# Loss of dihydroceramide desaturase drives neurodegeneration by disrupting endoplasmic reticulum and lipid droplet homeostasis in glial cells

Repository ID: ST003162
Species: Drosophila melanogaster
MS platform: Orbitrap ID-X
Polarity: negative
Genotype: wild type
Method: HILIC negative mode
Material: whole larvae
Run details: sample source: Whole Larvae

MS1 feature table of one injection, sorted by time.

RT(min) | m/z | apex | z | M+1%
2.60 | 91.040 | 7.6e4 | - | -
2.60 | 97.041 | 5.3e4 | - | -
2.60 | 111.020 | 4.0e4 | - | -
2.60 | 114.936 | 2.9e4 | - | -
2.61 | 98.967 | 2.7e4 | - | -
2.61 | 130.041 | 2.1e4 | 1 | 11
2.62 | 141.021 | 5.0e4 | - | -
2.62 | 129.092 | 3.3e4 | - | -
2.62 | 354.119 | 1.3e4 | - | -
2.63 | 143.108 | 8.9e4 | - | -
2.63 | 135.971 | 1.2e4 | - | -
2.64 | 130.041 | 2.0e4 | 1 | 11
2.64 | 196.065 | 1.5e4 | - | -
2.65 | 110.940 | 4.5e4 | - | -
2.65 | 87.009 | 3.2e4 | - | -
2.66 | 141.021 | 5.1e4 | - | -
2.66 | 90.010 | 4.5e4 | - | -
2.66 | 194.082 | 4.3e4 | 1 | 11
2.67 | 217.083 | 1.9e4 | - | -
2.68 | 137.940 | 1.3e5 | - | -
2.68 | 139.938 | 1.8e4 | - | -
2.68 | 186.114 | 1.3e4 | - | -
2.69 | 110.025 | 5.1e4 | - | -
2.69 | 97.041 | 5.0e4 | - | -
2.69 | 322.988 | 1.5e4 | - | -
2.70 | 91.022 | 1.0e5 | - | -
2.70 | 279.029 | 1.6e4 | - | -
2.70 | 196.065 | 1.5e4 | - | -
2.70 | 324.986 | 1.4e4 | - | -
2.70 | 88.040 | 6.9e4 | - | -
2.70 | 141.021 | 5.8e4 | - | -
2.70 | 157.052 | 2.8e4 | - | -
2.70 | 136.948 | 1.4e4 | - | -
2.71 | 135.895 | 4.5e4 | - | -
2.72 | 143.108 | 1.0e5 | 1 | 10
2.72 | 115.076 | 4.9e4 | - | -
2.73 | 76.970 | 8.7e4 | - | -
2.73 | 119.025 | 5.2e4 | 1 | 8
2.73 | 114.056 | 4.3e4 | - | -
2.73 | 281.249 | 3.6e4 | - | -
2.73 | 132.900 | 2.8e4 | - | -
2.73 | 130.041 | 2.7e4 | - | -
2.73 | 284.268 | 2.6e4 | - | -
2.73 | 189.004 | 2.0e4 | - | -
2.73 | 133.041 | 1.8e4 | - | -
2.74 | 136.892 | 1.6e5 | - | -
2.74 | 99.020 | 6.1e4 | - | -
2.74 | 109.942 | 4.0e4 | - | -
2.74 | 279.030 | 3.6e4 | - | -
2.74 | 155.002 | 3.1e4 | - | -
2.74 | 74.025 | 3.1e4 | - | -
2.74 | 187.098 | 2.8e4 | - | -
2.74 | 130.931 | 2.5e4 | - | -
2.74 | 137.892 | 2.2e4 | - | -
2.74 | 243.055 | 2.2e4 | - | -
2.74 | 202.088 | 2.1e4 | - | -
2.74 | 201.071 | 1.9e4 | - | -
2.74 | 153.023 | 1.4e4 | - | -
2.74 | 325.184 | 1.3e4 | - | -
2.75 | 141.021 | 5.4e4 | - | -
2.76 | 110.025 | 1.3e5 | - | -
2.76 | 87.009 | 3.6e4 | - | -
2.76 | 112.004 | 1.4e4 | - | -
2.77 | 137.941 | 1.3e5 | - | -
2.77 | 121.041 | 4.6e4 | - | -
2.77 | 129.092 | 3.4e4 | - | -
2.77 | 255.233 | 1.6e5 | - | -
2.77 | 202.084 | 8.8e4 | - | -
2.77 | 135.895 | 4.9e4 | - | -
2.77 | 202.070 | 4.3e4 | - | -
2.77 | 245.067 | 4.3e4 | - | -
2.77 | 279.048 | 4.2e4 | - | -
2.77 | 112.986 | 4.0e4 | - | -
2.77 | 202.066 | 2.9e4 | - | -
2.77 | 96.977 | 2.9e4 | - | -
2.77 | 153.031 | 2.2e4 | - | -
2.77 | 186.114 | 1.8e4 | - | -
2.77 | 202.091 | 1.6e4 | - | -
2.77 | 171.139 | 1.2e4 | - | -
2.78 | 96.970 | 1.5e5 | - | -
2.78 | 76.970 | 8.4e4 | - | -
2.78 | 94.030 | 2.4e4 | - | -
2.78 | 181.052 | 1.7e4 | - | -
2.78 | 159.103 | 1.5e4 | - | -
2.79 | 260.104 | 3.5e4 | - | -
2.79 | 124.040 | 2.0e4 | - | -
2.79 | 158.036 | 1.4e4 | - | -
2.80 | 200.057 | 8.8e4 | - | -
2.80 | 88.040 | 8.1e4 | - | -
2.80 | 286.068 | 7.5e4 | - | -
2.80 | 91.030 | 6.0e4 | - | -
2.80 | 112.052 | 5.6e4 | - | -
2.80 | 487.133 | 4.6e4 | 1 | 27
2.80 | 107.025 | 4.0e4 | - | -
2.80 | 303.083 | 3.8e4 | - | -
2.80 | 245.078 | 1.4e4 | - | -
2.80 | 83.025 | 1.2e5 | - | -
2.80 | 202.072 | 7.3e4 | - | -
2.80 | 90.010 | 5.9e4 | - | -
2.80 | 103.040 | 5.2e4 | - | -
2.80 | 280.036 | 4.2e4 | - | -
2.80 | 95.980 | 3.7e4 | - | -
2.80 | 140.035 | 3.6e4 | - | -
2.80 | 173.489 | 3.6e4 | - | -
2.80 | 82.030 | 3.3e4 | - | -
2.80 | 159.031 | 3.3e4 | - | -
2.80 | 256.237 | 3.0e4 | - | -
2.80 | 132.020 | 2.9e4 | - | -
2.80 | 106.041 | 2.7e4 | - | -
2.80 | 244.060 | 2.7e4 | - | -
2.80 | 306.058 | 1.8e4 | - | -
2.80 | 141.031 | 1.6e4 | - | -
2.80 | 248.054 | 1.5e4 | - | -
2.81 | 152.035 | 4.8e4 | - | -
2.82 | 92.025 | 9.2e4 | - | -
2.82 | 114.936 | 3.5e4 | - | -
2.82 | 179.054 | 1.4e4 | - | -
2.83 | 281.043 | 7.2e4 | - | -
2.83 | 157.052 | 3.5e4 | - | -
2.83 | 495.119 | 3.4e4 | - | -
2.83 | 282.033 | 1.4e4 | - | -
2.83 | 119.025 | 5.8e4 | - | -
2.84 | 76.970 | 8.1e4 | - | -
2.84 | 116.025 | 6.5e4 | 1 | 9
2.84 | 122.025 | 3.0e4 | - | -
2.84 | 135.045 | 1.8e4 | - | -
2.84 | 231.007 | 1.3e4 | - | -
2.85 | 91.022 | 8.0e4 | - | -
2.85 | 114.936 | 3.1e4 | - | -
2.85 | 123.020 | 1.3e4 | - | -
2.86 | 243.056 | 1.9e4 | - | -
2.86 | 178.051 | 1.6e5 | - | -
2.86 | 98.967 | 6.9e4 | - | -
2.86 | 246.057 | 4.1e4 | - | -
2.86 | 173.488 | 3.3e4 | - | -
2.86 | 132.929 | 1.2e4 | - | -
2.86 | 171.068 | 1.2e4 | - | -
2.87 | 202.072 | 9.1e4 | - | -
2.87 | 281.054 | 1.6e4 | - | -
2.87 | 144.020 | 1.4e4 | - | -
2.88 | 92.025 | 1.5e5 | - | -
2.89 | 116.934 | 1.8e4 | - | -
2.90 | 141.021 | 6.2e4 | - | -
2.90 | 196.065 | 2.4e4 | - | -
2.90 | 87.045 | 1.4e4 | - | -
2.91 | 193.072 | 7.3e4 | - | -
2.91 | 173.489 | 1.8e4 | - | -
2.92 | 215.104 | 2.1e4 | - | -
2.92 | 187.073 | 1.3e4 | - | -
2.92 | 110.025 | 5.5e4 | - | -
2.92 | 92.928 | 4.2e4 | - | -
2.92 | 96.977 | 1.8e4 | - | -
2.92 | 94.013 | 1.7e4 | - | -
2.94 | 92.025 | 1.7e5 | 1 | 4
2.94 | 110.940 | 4.7e4 | - | -
2.94 | 91.030 | 4.2e4 | - | -
2.94 | 136.028 | 1.5e4 | - | -
2.95 | 141.021 | 5.8e4 | - | -
2.96 | 171.008 | 1.5e5 | 1 | 6
2.96 | 229.049 | 2.7e4 | - | -
2.96 | 96.977 | 1.6e4 | - | -
2.99 | 114.936 | 2.9e4 | - | -
2.99 | 159.031 | 2.1e4 | - | -
3.00 | 83.025 | 7.7e4 | - | -
3.00 | 97.041 | 4.3e4 | - | -
3.01 | 88.040 | 4.3e4 | - | -
3.01 | 313.086 | 3.0e4 | 1 | 15
3.01 | 130.041 | 1.9e4 | - | -
3.01 | 196.065 | 1.8e4 | - | -
3.02 | 114.936 | 3.0e4 | - | -
3.02 | 189.088 | 1.5e4 | - | -
3.03 | 185.093 | 9.1e4 | - | -
3.05 | 130.087 | 5.3e4 | - | -
3.05 | 292.140 | 1.2e4 | - | -
3.07 | 70.946 | 2.0e4 | - | -
3.08 | 72.943 | 1.7e4 | - | -
3.08 | 96.977 | 1.5e4 | - | -
3.08 | 119.025 | 4.3e4 | - | -
3.10 | 141.021 | 5.8e4 | - | -
3.10 | 236.079 | 5.1e4 | - | -
3.11 | 116.025 | 5.5e4 | 1 | 4
3.11 | 196.065 | 1.8e4 | - | -
3.14 | 151.026 | 8.1e4 | - | -
3.14 | 114.936 | 3.1e4 | - | -
3.15 | 141.021 | 5.7e4 | - | -
3.15 | 129.019 | 5.2e4 | - | -
3.16 | 162.042 | 6.6e4 | 1 | 5
3.18 | 159.031 | 2.8e4 | 1 | 10
3.18 | 130.041 | 2.3e4 | - | -
3.18 | 237.125 | 1.5e4 | - | -
3.19 | 157.052 | 3.1e4 | - | -
3.19 | 196.065 | 2.0e4 | - | -
3.22 | 97.041 | 6.5e4 | 1 | 6
3.22 | 111.020 | 6.2e4 | - | -
3.22 | 76.970 | 4.1e4 | - | -
3.22 | 99.020 | 3.7e4 | - | -
3.22 | 107.025 | 3.5e4 | - | -
3.22 | 108.020 | 3.1e4 | - | -
3.22 | 96.977 | 1.6e4 | - | -
3.22 | 114.936 | 3.3e4 | - | -
3.22 | 330.919 | 1.5e4 | 1 | 23
3.23 | 88.040 | 4.7e4 | - | -
3.23 | 90.010 | 4.3e4 | - | -
3.24 | 351.084 | 1.8e4 | - | -
3.25 | 143.108 | 6.4e4 | - | -
3.25 | 141.021 | 6.0e4 | - | -
3.27 | 315.108 | 3.3e4 | 1 | 15
3.27 | 98.967 | 6.8e4 | - | -
3.27 | 129.019 | 6.0e4 | - | -
3.27 | 185.022 | 5.4e4 | - | -
3.27 | 119.025 | 4.8e4 | - | -
3.27 | 157.052 | 3.0e4 | - | -
3.27 | 351.085 | 2.0e4 | - | -
3.28 | 165.075 | 1.1e5 | - | -
3.28 | 97.041 | 6.7e4 | - | -
3.28 | 88.040 | 5.1e4 | - | -
3.28 | 99.020 | 4.1e4 | - | -
3.28 | 196.065 | 1.8e4 | - | -
3.33 | 108.020 | 9.0e4 | - | -
3.33 | 111.020 | 4.6e4 | - | -
3.33 | 110.940 | 3.5e4 | - | -
3.33 | 187.003 | 3.8e4 | - | -
3.33 | 91.030 | 3.7e4 | - | -
3.33 | 153.030 | 1.9e4 | - | -
3.33 | 96.977 | 1.6e4 | - | -
3.34 | 108.020 | 8.1e4 | - | -
3.34 | 159.031 | 3.2e4 | 1 | 11
3.34 | 152.023 | 3.1e4 | - | -
3.34 | 196.065 | 1.8e4 | - | -
3.34 | 189.000 | 1.5e4 | - | -
3.34 | 164.067 | 1.5e4 | - | -
3.36 | 98.967 | 6.6e4 | - | -
3.36 | 88.040 | 4.5e4 | - | -
3.36 | 76.970 | 4.0e4 | - | -
3.38 | 178.051 | 1.4e5 | - | -
3.39 | 90.010 | 3.8e4 | - | -
3.40 | 147.045 | 1.3e5 | 1 | 10
3.40 | 110.940 | 3.3e4 | - | -
3.40 | 151.030 | 1.4e4 | - | -
3.41 | 116.025 | 4.7e4 | - | -
3.41 | 103.040 | 3.6e4 | - | -
3.42 | 152.029 | 1.1e5 | - | -
3.42 | 97.041 | 6.9e4 | - | -
3.42 | 129.019 | 6.2e4 | - | -
3.42 | 91.030 | 3.6e4 | - | -
3.42 | 130.041 | 2.1e4 | - | -
3.44 | 164.068 | 1.8e4 | - | -
3.44 | 172.063 | 2.6e4 | - | -
3.44 | 196.065 | 1.9e4 | - | -
3.45 | 96.970 | 1.6e5 | - | -
3.45 | 147.045 | 1.3e5 | - | -
3.45 | 164.068 | 1.8e4 | - | -
3.48 | 159.031 | 2.5e4 | - | -
3.49 | 200.048 | 6.5e4 | - | -
3.49 | 121.051 | 1.5e4 | - | -
3.49 | 225.024 | 1.4e4 | - | -
3.50 | 142.999 | 5.4e4 | - | -
3.50 | 196.065 | 2.1e4 | - | -
3.50 | 130.041 | 2.0e4 | - | -
3.51 | 97.041 | 8.7e4 | - | -
3.51 | 138.031 | 5.4e4 | - | -
3.51 | 119.025 | 4.5e4 | - | -
3.51 | 202.046 | 3.9e4 | - | -
3.51 | 136.863 | 1.2e4 | - | -
3.52 | 92.928 | 4.6e4 | - | -
3.52 | 110.940 | 3.5e4 | - | -
3.54 | 165.075 | 1.6e5 | - | -
3.55 | 129.019 | 7.2e4 | - | -
3.55 | 99.009 | 4.9e4 | - | -
3.55 | 88.040 | 3.8e4 | - | -
3.55 | 164.076 | 1.2e4 | - | -
3.56 | 119.025 | 3.9e4 | - | -
3.56 | 159.031 | 2.7e4 | - | -
3.56 | 196.065 | 1.9e4 | - | -
3.57 | 91.030 | 2.8e4 | - | -
3.58 | 92.025 | 5.2e4 | - | -
3.59 | 88.040 | 4.1e4 | - | -
3.60 | 92.928 | 4.8e4 | - | -
3.60 | 110.940 | 3.4e4 | - | -
3.60 | 70.946 | 1.8e4 | - | -
3.61 | 201.035 | 1.9e4 | - | -
3.62 | 99.009 | 4.7e4 | - | -
3.62 | 94.925 | 3.1e4 | - | -
3.62 | 198.954 | 1.8e4 | - | -
3.63 | 97.041 | 6.7e4 | - | -
3.63 | 199.038 | 6.3e4 | - | -
3.63 | 196.065 | 1.9e4 | - | -
3.63 | 72.943 | 1.7e4 | - | -
3.64 | 441.116 | 1.7e4 | 1 | 24
3.64 | 168.041 | 1.3e4 | - | -
3.65 | 141.031 | 2.7e4 | - | -
3.65 | 96.977 | 1.5e4 | - | -
3.65 | 134.074 | 1.5e4 | - | -
3.66 | 91.030 | 2.9e4 | - | -
3.68 | 92.928 | 4.8e4 | - | -
3.68 | 90.010 | 4.3e4 | - | -
3.68 | 110.940 | 3.5e4 | - | -
3.68 | 142.999 | 7.8e4 | - | -
3.68 | 92.025 | 5.4e4 | - | -
3.68 | 196.065 | 1.8e4 | - | -
3.68 | 441.118 | 1.7e4 | - | -
3.69 | 129.019 | 8.6e4 | 1 | 7
3.69 | 111.009 | 3.2e4 | - | -
3.70 | 208.986 | 1.2e5 | 1 | 6
3.71 | 98.967 | 9.1e4 | - | -
3.71 | 226.013 | 3.8e4 | - | -
3.71 | 91.030 | 3.7e4 | - | -
3.72 | 99.009 | 6.3e4 | - | -
3.72 | 196.065 | 1.8e4 | - | -
3.72 | 122.036 | 1.5e4 | - | -
3.72 | 151.026 | 2.0e5 | - | -
3.72 | 129.019 | 9.1e4 | 1 | 6
3.72 | 97.041 | 6.6e4 | - | -
3.72 | 228.000 | 6.2e4 | - | -
3.72 | 267.065 | 4.4e4 | - | -
3.72 | 267.062 | 1.4e4 | - | -
3.73 | 98.967 | 9.8e4 | - | -
3.73 | 130.041 | 2.2e4 | 1 | 15
3.74 | 92.025 | 5.6e4 | - | -
3.74 | 305.018 | 2.2e4 | - | -
3.74 | 229.997 | 2.1e4 | - | -
3.74 | 864.319 | 1.6e4 | - | -
3.74 | 267.061 | 1.5e4 | - | -
3.75 | 116.025 | 5.6e4 | - | -
3.75 | 112.987 | 3.6e4 | - | -
3.75 | 840.004 | 2.8e4 | - | -
3.75 | 572.132 | 2.2e4 | - | -
3.75 | 202.070 | 2.2e4 | - | -
3.75 | 267.081 | 3.4e4 | - | -
3.75 | 840.672 | 1.7e4 | - | -
3.75 | 71.014 | 1.7e4 | - | -
3.76 | 135.031 | 1.4e5 | 1 | 8
3.76 | 87.009 | 2.9e4 | - | -
3.77 | 840.338 | 3.4e4 | 1 | 17
3.77 | 864.322 | 2.4e4 | 3 | 89
3.77 | 228.010 | 1.7e4 | - | -
3.77 | 574.129 | 1.6e4 | 1 | 26
3.77 | 214.028 | 1.5e4 | - | -
3.77 | 96.977 | 1.4e4 | - | -
3.77 | 841.007 | 1.2e4 | - | -
3.79 | 535.154 | 3.5e4 | 1 | 28
3.79 | 178.064 | 2.5e4 | - | -
3.79 | 136.071 | 1.3e4 | - | -
3.79 | 774.248 | 1.3e4 | 1 | 37
3.79 | 268.071 | 1.2e5 | - | -
3.79 | 112.986 | 4.5e4 | - | -
3.79 | 202.071 | 4.5e4 | - | -
3.79 | 506.167 | 3.7e4 | 1 | 30
3.79 | 535.157 | 3.2e4 | 1 | 31
3.79 | 173.488 | 2.8e4 | - | -
3.79 | 91.030 | 2.6e4 | - | -
3.79 | 863.988 | 1.9e4 | - | -
3.79 | 274.062 | 1.2e4 | - | -
3.80 | 151.026 | 1.3e5 | - | -
3.80 | 98.967 | 1.1e5 | - | -
3.82 | 202.072 | 4.5e4 | - | -
3.82 | 156.041 | 2.1e4 | - | -
3.82 | 131.091 | 1.8e5 | 1 | 3
3.82 | 135.031 | 1.4e5 | - | -
3.82 | 141.021 | 7.2e4 | - | -
3.82 | 573.129 | 5.1e4 | 1 | 29
3.84 | 92.025 | 6.0e4 | - | -
3.84 | 90.010 | 4.3e4 | - | -
3.85 | 267.082 | 5.6e4 | - | -
3.85 | 119.025 | 4.9e4 | - | -
3.85 | 173.489 | 2.3e4 | - | -
3.85 | 571.132 | 1.8e5 | 1 | 19
3.85 | 166.064 | 5.0e4 | - | -
3.85 | 134.074 | 3.7e4 | - | -
3.85 | 506.167 | 3.3e4 | - | -
3.85 | 168.061 | 1.8e4 | - | -
3.86 | 306.050 | 5.3e4 | - | -
3.86 | 304.047 | 1.5e4 | - | -
3.86 | 131.084 | 1.5e4 | - | -
3.86 | 508.165 | 1.3e4 | - | -
3.86 | 366.082 | 1.2e4 | - | -
3.87 | 267.067 | 7.3e4 | - | -
3.87 | 130.957 | 2.3e4 | - | -
3.87 | 487.650 | 1.7e4 | 2 | 38
3.87 | 179.054 | 1.6e4 | - | -
3.87 | 303.042 | 1.3e4 | - | -
3.87 | 486.643 | 1.2e4 | 2 | 50
3.88 | 173.009 | 7.3e4 | - | -
3.88 | 279.039 | 5.7e4 | - | -
3.88 | 179.056 | 4.1e4 | - | -
3.88 | 281.036 | 1.7e4 | - | -
3.88 | 108.020 | 1.6e4 | - | -
3.88 | 243.062 | 1.2e4 | - | -
3.88 | 571.133 | 8.6e4 | - | -
3.88 | 254.698 | 4.3e4 | - | -
3.88 | 573.130 | 3.5e4 | - | -
3.88 | 506.168 | 2.4e4 | - | -
3.88 | 216.036 | 2.1e4 | - | -
3.88 | 196.065 | 1.6e4 | - | -
3.90 | 267.086 | 1.6e4 | - | -
3.91 | 136.863 | 1.3e4 | - | -
3.92 | 135.031 | 6.7e4 | - | -
3.92 | 99.009 | 3.5e4 | - | -
3.92 | 217.030 | 1.2e5 | - | -
3.92 | 388.172 | 1.1e5 | - | -
